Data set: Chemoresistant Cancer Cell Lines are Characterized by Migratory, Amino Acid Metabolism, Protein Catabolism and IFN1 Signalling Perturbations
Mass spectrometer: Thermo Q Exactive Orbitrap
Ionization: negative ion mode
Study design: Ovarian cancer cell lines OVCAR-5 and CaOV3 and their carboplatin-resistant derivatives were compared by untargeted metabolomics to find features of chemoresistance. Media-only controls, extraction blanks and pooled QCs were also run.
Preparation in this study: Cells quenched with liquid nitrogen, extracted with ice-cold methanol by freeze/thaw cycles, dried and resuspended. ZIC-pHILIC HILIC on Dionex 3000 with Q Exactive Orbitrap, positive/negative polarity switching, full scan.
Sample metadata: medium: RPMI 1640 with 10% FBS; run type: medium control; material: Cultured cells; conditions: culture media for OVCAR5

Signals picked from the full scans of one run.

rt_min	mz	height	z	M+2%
4.50	479.1603	8.2e5	1	-
4.50	239.0765	6.8e5	-	-
4.50	157.0864	2.6e5	-	-
4.51	465.1802	1.5e6	1	-
4.51	143.0347	3.5e5	-	-
4.51	421.3005	3.2e5	-	-
4.51	143.0711	2.5e5	-	-
4.53	118.8972	1.9e6	-	-
4.53	158.0820	8.5e5	-	-
4.53	227.1671	7.6e5	-	-
4.53	100.9854	7.5e5	-	-
4.53	457.1970	5.1e5	-	-
4.53	171.0660	3.4e5	-	-
4.53	187.8575	3.1e5	-	-
4.53	279.9443	2.7e5	-	-
4.53	209.0451	2.5e5	-	-
4.54	234.7613	1.7e6	-	-
4.54	218.5632	9.1e5	-	-
4.54	216.7951	7.3e5	-	-
4.54	89.0243	4.5e5	-	-
4.56	438.1334	9.0e5	1	-
4.56	236.7586	6.9e5	-	-
4.56	144.9752	5.0e5	-	-
4.57	212.8000	8.5e5	-	-
4.57	275.9488	5.2e5	-	-
4.57	463.7123	2.5e5	-	-
4.59	159.8865	1.7e6	-	-
4.59	223.8097	2.8e5	-	-
4.59	206.0468	2.8e5	-	-
4.60	214.7976	1.2e6	-	-
4.60	101.0606	3.7e5	-	-
4.60	163.8818	2.8e5	-	-
4.60	360.1559	2.4e5	-	-
4.62	161.8843	1.3e6	-	-
4.62	172.0614	5.6e5	-	-
4.62	675.3886	5.2e5	1	-
4.62	186.9053	2.4e5	-	-
4.62	250.8169	2.3e5	-	-
4.63	98.9336	1.8e6	-	-
4.63	613.3883	1.1e6	-	-
4.63	848.5998	3.0e5	1	-
4.63	303.7916	1.9e5	-	-
4.65	141.9205	3.5e5	-	-
4.65	159.0846	3.3e5	-	-
4.65	196.8317	3.1e5	-	-
4.65	116.0715	2.2e5	-	-
4.68	128.0351	2.2e5	-	-
4.69	219.0645	3.1e5	-	-
4.69	216.8601	2.1e5	-	-
4.71	301.7323	2.6e5	-	-
4.72	394.6603	2.7e5	-	-
4.72	189.8729	2.0e5	-	-
4.75	614.3920	4.4e5	-	-
4.77	205.8661	4.3e5	-	-
4.77	205.8060	3.2e5	-	-
4.77	203.8085	2.4e5	-	-
4.77	205.7938	2.0e5	-	-
4.80	222.0440	3.5e5	-	-
4.80	186.8714	3.4e5	-	-
4.80	117.9102	2.1e5	-	-
4.81	295.7682	1.4e6	-	-
4.81	303.7302	4.7e5	-	-
4.81	514.3239	2.2e5	-	-
4.83	167.0575	2.9e5	-	-
4.83	203.0020	2.2e5	-	-
4.84	294.7305	3.6e5	-	-
4.88	267.0903	4.0e5	-	-
4.88	325.0432	3.7e5	-	-
4.88	192.6458	2.9e5	-	-
4.89	559.5641	2.2e5	-	-
4.91	206.8363	8.6e5	-	-
4.91	203.8538	4.7e5	-	-
4.91	386.2982	2.8e5	-	-
4.91	144.0663	2.2e5	-	-
4.91	277.8019	2.2e5	-	-
4.92	153.0523	2.5e5	-	-
4.94	413.0230	2.2e6	-	-
4.94	407.0078	4.3e5	-	-
4.94	203.8188	3.8e5	-	-
4.95	172.9911	1.0e6	-	-
4.95	230.1382	6.9e5	-	-
4.95	205.8164	4.4e5	-	-
4.97	309.1059	1.8e6	1	-
4.97	232.7636	1.6e6	-	-
4.97	234.7615	1.1e6	-	-
4.97	230.7661	9.3e5	-	-
4.97	324.0357	8.9e5	-	-
4.97	117.0344	5.0e5	-	-
4.97	188.0624	2.4e5	-	-
4.98	175.0471	9.1e5	-	-
4.98	476.9431	2.4e5	-	-
4.98	221.7890	2.1e5	-	-
5.00	416.0245	2.9e5	-	-
5.00	374.0864	2.5e5	-	-
5.01	205.7995	3.2e5	-	-
5.01	306.1039	3.0e5	-	-
5.01	203.8024	2.6e5	-	-
5.03	703.2099	1.4e6	-	-
5.03	405.0102	5.8e5	-	-
5.03	539.9304	4.6e5	-	-
5.03	626.8653	2.8e5	-	-
5.03	121.9306	2.2e5	-	-
5.03	294.7090	2.0e5	-	-
5.07	704.2137	6.8e5	-	-
5.07	371.0316	3.0e5	-	-
5.07	396.0862	2.2e5	-	-
5.09	685.1989	3.6e5	-	-
5.09	137.0718	2.8e5	-	-
5.10	273.1242	4.4e5	-	-
5.10	630.8608	3.6e5	-	-
5.10	189.8729	1.9e5	-	-
5.12	385.2950	9.8e5	-	-
5.12	537.9322	4.1e5	-	-
5.12	193.0519	4.0e5	-	-
5.12	582.3398	2.8e5	-	-
5.13	289.1013	7.4e5	-	-
5.13	205.8520	5.4e5	-	-
5.13	305.7281	3.8e5	-	-
5.13	541.9277	3.4e5	-	-
5.13	501.9562	3.3e5	-	-
5.13	175.5487	3.3e5	-	-
5.13	203.8596	2.1e5	-	-
5.15	207.0118	4.9e5	-	-
5.15	414.0259	4.7e5	-	-
5.15	231.1232	4.3e5	-	-
5.15	562.1892	2.5e5	-	-
5.15	275.8035	2.1e5	-	-
5.16	122.8980	7.1e5	-	-
5.16	294.7993	4.3e5	-	-
5.16	128.0351	2.0e5	-	-
5.18	369.0335	5.8e5	-	-
5.18	705.2118	2.7e5	-	-
5.18	119.9072	2.4e5	-	-
5.18	414.0976	2.2e5	-	-
5.18	159.0844	2.2e5	-	-
5.18	192.6457	2.0e5	-	-
5.18	112.9736	2.0e5	-	-
5.19	628.8629	4.0e5	-	-
5.19	449.0000	3.4e5	-	-
5.19	205.8057	2.9e5	-	-
5.19	474.9447	2.9e5	-	-
5.19	203.8084	2.4e5	-	-
5.21	335.0870	4.2e5	-	-
5.21	705.1554	2.1e5	-	-
5.22	174.9857	1.4e6	-	-
5.22	117.9102	2.3e5	-	-
5.22	171.0658	2.0e5	-	-
5.24	415.0211	1.2e6	-	-
5.24	373.0830	9.0e5	-	-
5.24	205.8163	3.6e5	-	-
5.24	503.9539	2.8e5	-	-
5.24	112.9769	2.5e5	-	-
5.24	721.1431	2.3e5	-	-
5.24	290.8501	2.1e5	-	-
5.25	297.7660	8.9e5	-	-
5.25	285.8463	8.2e5	-	-
5.25	323.1067	6.8e5	-	-
5.25	203.8141	4.1e5	-	-
5.25	299.7630	3.1e5	-	-
5.27	205.8666	6.2e5	-	-
5.27	203.8690	5.6e5	-	-
5.27	112.9990	2.5e5	-	-
5.28	113.9887	9.5e5	-	-
5.28	461.7136	7.6e5	-	-
5.28	296.7279	2.5e5	-	-
5.32	559.5643	2.5e5	-	-
5.32	385.7217	2.0e5	-	-
5.33	179.0542	6.2e5	-	-
5.33	358.3036	2.1e5	-	-
5.36	374.7791	1.3e6	-	-
5.36	114.9896	2.3e5	-	-
5.38	304.7935	2.1e5	-	-
5.39	275.9490	2.6e5	-	-
5.39	376.7775	2.4e5	-	-
5.41	370.7825	2.0e6	-	-
5.41	208.8333	4.3e5	-	-
5.41	435.0052	2.6e5	-	-
5.42	100.9854	6.4e5	-	-
5.42	392.6633	2.9e5	-	-
5.42	301.7322	2.9e5	-	-
5.42	294.1793	2.1e5	-	-
5.44	206.0457	2.0e5	-	-
5.45	382.7016	3.8e5	-	-
5.47	252.8150	2.0e5	-	-
5.47	476.9430	2.0e5	-	-
5.47	194.8771	1.9e5	-	-
5.48	384.7001	7.9e5	-	-
5.48	559.5650	2.2e5	-	-
5.50	463.7118	5.8e5	-	-
5.50	205.8685	3.4e5	-	-
5.50	480.6224	2.0e5	-	-
5.51	203.9162	2.3e5	-	-
5.51	474.9446	2.3e5	-	-
5.51	172.0402	2.0e5	-	-
5.53	204.8382	7.3e5	-	-
5.53	203.8668	3.5e5	-	-
5.53	205.8060	3.1e5	-	-
5.53	168.0498	2.4e5	-	-
5.53	112.9974	2.1e5	-	-
5.53	118.9084	2.1e5	-	-
5.53	144.0663	1.9e5	-	-
5.57	205.7957	4.4e5	-	-
5.57	299.8620	3.8e5	-	-
5.57	201.9179	3.7e5	-	-
5.57	112.9714	3.5e5	-	-
5.57	89.9408	3.3e5	-	-
5.57	203.7996	3.3e5	-	-
5.57	294.7030	2.6e5	-	-
5.59	435.0055	2.2e5	-	-
5.60	98.9336	2.0e6	-	-
5.60	203.8187	2.5e5	-	-
5.60	307.7256	2.0e5	-	-
5.62	205.8651	4.1e5	-	-
5.65	295.8657	1.6e6	-	-
5.65	176.0208	2.1e5	-	-
5.69	294.7303	3.7e5	-	-
5.69	316.0009	2.0e5	-	-
5.71	300.7583	1.1e6	-	-
5.71	159.8866	7.2e5	-	-
5.72	98.9336	2.3e6	-	-
5.72	250.8168	3.5e5	-	-
5.72	290.8500	2.3e5	-	-
5.74	290.0128	2.0e5	-	-
5.74	281.0989	2.0e5	-	-
5.75	475.7292	2.4e5	-	-
5.77	384.7984	5.9e5	-	-
5.77	452.6660	2.3e5	-	-
5.77	317.9998	1.9e5	-	-
5.79	386.7966	8.6e5	-	-
5.79	292.8487	2.2e5	-	-
5.79	192.6457	2.1e5	-	-
5.80	297.8638	1.4e6	-	-
5.80	459.7151	4.5e5	-	-
5.80	89.9408	4.4e5	-	-
5.80	205.7997	3.1e5	-	-
5.80	203.8021	2.9e5	-	-
5.80	294.7092	2.7e5	-	-
5.80	301.7323	2.0e5	-	-
5.82	294.8286	2.8e5	-	-
5.82	114.8976	2.0e5	-	-
5.85	161.8843	5.4e5	-	-
5.86	388.7947	3.9e5	-	-
5.86	307.7606	2.2e5	-	-
5.86	171.0658	2.0e5	-	-
5.88	248.8191	3.2e5	-	-
5.91	582.3414	2.1e5	-	-
5.92	196.8316	3.7e5	-	-
5.92	256.7999	2.2e5	-	-
5.95	307.0934	2.1e5	-	-
5.97	389.6910	1.6e6	1	-
5.97	414.9699	4.9e5	-	-
5.97	235.1701	2.3e5	-	-
5.98	141.9205	7.5e5	-	-
5.98	216.8597	2.6e5	-	-
6.00	178.8658	9.1e5	-	-
6.00	187.8842	4.8e5	-	-
6.03	176.8677	9.9e5	-	-
6.03	294.7305	3.4e5	-	-
6.03	480.6223	2.5e5	-	-
6.03	296.7279	2.4e5	-	-
6.03	821.5743	1.9e5	-	-
6.04	848.5995	2.4e5	-	-
6.04	201.1745	2.1e5	-	-
6.06	388.7480	2.5e5	-	-
6.06	234.8495	2.5e5	-	-
6.10	160.8966	3.1e5	-	-
6.10	333.7563	2.2e5	-	-
6.10	157.0504	2.1e5	-	-
6.10	168.0497	2.0e5	-	-
6.12	207.0118	4.5e5	-	-
6.12	143.9186	3.4e5	-	-
6.12	383.7389	2.8e5	-	-
6.12	108.9960	2.6e5	-	-
6.12	575.5786	2.4e5	-	-
6.12	157.8746	2.4e5	-	-
6.12	224.8941	2.0e5	-	-
6.13	98.9336	2.4e6	-	-
6.15	169.8731	2.3e6	-	-
6.15	89.9407	5.7e5	-	-
6.15	416.9684	2.4e5	-	-
6.18	217.8955	9.3e5	-	-
6.18	100.9854	6.0e5	-	-
6.18	162.8936	3.0e5	-	-
6.18	136.9279	2.7e5	-	-
6.18	180.8642	2.4e5	-	-
6.18	222.8968	2.3e5	-	-
6.18	150.9891	2.2e5	-	-
6.19	155.8764	9.1e5	-	-
6.21	171.8713	2.1e6	-	-
6.21	201.1140	7.5e5	-	-
6.21	355.0450	5.5e5	-	-
6.21	331.7595	2.6e5	-	-
6.21	474.6622	2.1e5	-	-
6.21	205.7955	2.0e5	-	-
6.24	187.8392	1.4e6	-	-
6.24	203.8795	8.6e5	-	-
6.25	103.0398	6.1e5	-	-
6.25	182.8696	2.1e5	-	-
6.29	743.4229	2.1e5	-	-
6.29	301.0453	2.1e5	-	-
6.29	557.3280	2.1e5	-	-
6.30	386.6978	8.7e5	-	-
6.30	216.9010	2.4e5	-	-
6.32	89.9406	6.8e5	-	-
6.32	564.5628	2.5e5	-	-
6.32	272.8211	2.3e5	-	-
6.32	291.8184	2.0e5	-	-
6.33	185.8859	1.5e6	-	-
6.33	188.9859	1.1e6	-	-
6.33	201.1747	5.3e5	-	-
6.33	258.8061	3.3e5	-	-
6.33	176.0206	2.9e5	-	-
6.35	319.7853	2.5e5	-	-
6.36	221.8453	2.2e6	-	-
6.36	94.9804	1.3e6	-	-
6.36	230.8532	1.1e6	-	-
6.36	391.7646	4.7e5	-	-
6.36	477.6280	4.0e5	-	-
6.36	321.7839	3.5e5	-	-
6.36	277.8019	3.2e5	-	-
6.36	375.0299	2.7e5	-	-
6.36	353.0713	2.4e5	-	-
6.36	329.2692	2.1e5	-	-
6.36	217.8604	2.1e5	-	-
6.38	153.8782	9.4e5	-	-
6.38	227.8784	2.4e5	-	-
6.38	275.8035	2.3e5	-	-
6.39	232.8510	9.8e5	-	-
6.39	186.9055	8.3e5	-	-
6.39	89.9406	5.8e5	-	-
6.39	188.9036	4.0e5	-	-
6.39	277.8362	3.6e5	-	-
6.39	230.7662	2.6e5	-	-
6.41	173.8695	5.2e5	-	-
6.41	475.6294	5.0e5	-	-
6.41	309.1731	2.6e5	-	-
6.41	496.5891	2.6e5	-	-
6.41	583.5244	2.4e5	-	-
6.44	294.7306	2.4e5	-	-
6.47	292.8128	2.0e6	-	-
6.47	119.9513	1.4e6	-	-
6.47	473.6316	5.2e5	-	-
6.48	292.1401	2.5e5	-	-
6.48	280.7674	2.4e5	-	-
6.48	248.8195	2.3e5	-	-
6.50	183.8888	1.8e6	-	-
6.50	263.0708	6.7e5	-	-
6.50	229.8768	2.4e5	-	-
6.50	114.9319	2.3e5	-	-
6.51	306.8281	1.4e6	-	-
6.51	393.7622	8.3e5	-	-
6.51	216.7951	4.8e5	-	-
6.51	265.0693	4.2e5	-	-
6.51	482.6945	2.4e5	-	-
6.53	201.1853	9.6e5	-	-
6.53	89.9406	6.0e5	-	-
6.53	289.7960	2.2e5	-	-
6.54	302.8318	1.8e6	-	-
6.54	178.8734	9.0e5	-	-
6.54	121.9495	7.6e5	-	-
6.54	294.8102	3.6e5	-	-
6.54	274.8176	2.6e5	-	-
6.54	319.7853	2.5e5	-	-
6.54	479.6284	2.2e5	-	-
6.56	208.8838	2.5e6	-	-
6.56	201.1911	3.3e5	-	-
6.56	275.8378	3.2e5	-	-
6.56	416.9683	2.0e5	-	-
6.57	205.8517	3.2e5	-	-
6.57	307.7610	3.1e5	-	-
6.57	480.6221	3.1e5	-	-
6.57	648.4962	2.3e5	-	-
6.57	495.6727	2.2e5	-	-
6.59	103.9988	2.0e5	-	-
6.60	265.1473	4.9e5	-	-
6.62	379.7469	2.0e6	-	-
6.62	201.1813	9.4e5	-	-
6.63	484.6932	3.3e5	-	-
6.63	188.8699	3.1e5	-	-
6.63	299.0473	2.8e5	-	-
6.63	281.2484	2.0e5	-	-
6.65	377.7489	1.1e6	-	-
6.65	386.2986	2.3e5	-	-
6.66	91.9390	3.6e5	-	-
6.66	391.9754	2.7e5	-	-
6.68	201.1184	1.5e6	1	-
6.68	395.7599	5.6e5	-	-
6.68	569.5544	3.1e5	-	-
6.68	201.2240	2.5e5	-	-
6.68	559.6066	2.3e5	-	-
6.68	202.1719	1.9e5	-	-
6.69	401.7067	1.2e6	-	-
6.69	466.6813	3.6e5	-	-
6.69	199.7112	3.3e5	-	-
6.69	301.0456	2.5e5	-	-
6.71	201.1237	1.5e6	-	-
6.71	201.1800	1.3e6	-	-
6.71	202.5981	4.2e5	-	-
6.71	199.7157	4.2e5	-	-
6.71	96.9385	2.2e5	-	-
